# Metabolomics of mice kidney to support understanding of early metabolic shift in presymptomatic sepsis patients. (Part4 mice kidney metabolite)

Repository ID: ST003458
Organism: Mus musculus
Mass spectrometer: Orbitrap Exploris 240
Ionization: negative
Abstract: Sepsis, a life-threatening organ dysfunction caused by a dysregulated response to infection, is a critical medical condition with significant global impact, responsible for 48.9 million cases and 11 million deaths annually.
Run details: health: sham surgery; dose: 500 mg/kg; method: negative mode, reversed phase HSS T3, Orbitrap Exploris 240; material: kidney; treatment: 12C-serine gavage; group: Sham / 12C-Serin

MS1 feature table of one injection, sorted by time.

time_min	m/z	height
5.34	417.962	8.3e4
5.34	409.930	8.2e4
5.34	382.993	7.3e4
5.35	309.109	2.9e5
5.35	233.013	2.8e5
5.35	295.094	1.9e5
5.35	387.189	5.6e4
5.36	206.997	1.8e5
5.36	292.130	1.6e5
5.36	131.035	1.0e5
5.36	338.859	6.3e4
5.36	316.151	6.2e4
5.37	533.172	1.5e5
5.37	455.155	1.2e5
5.37	482.174	5.7e4
5.37	331.162	4.8e4
5.38	400.983	2.7e5
5.38	302.066	2.3e5
5.38	411.012	1.9e5
5.38	266.089	1.8e5
5.38	188.093	1.3e5
5.38	402.980	8.5e4
5.38	304.063	8.1e4
5.38	134.047	7.9e4
5.38	138.907	6.9e4
5.38	426.931	6.8e4
5.38	428.928	5.3e4
5.38	301.131	4.6e4
5.40	292.167	2.2e5
5.40	136.910	2.0e5
5.40	136.863	9.4e4
5.40	395.157	8.0e4
5.40	248.887	7.9e4
5.40	182.897	7.1e4
5.40	149.887	6.3e4
5.41	397.061	1.2e5
5.41	197.890	6.5e4
5.42	132.868	3.1e5
5.42	126.881	2.1e5
5.42	155.874	2.0e5
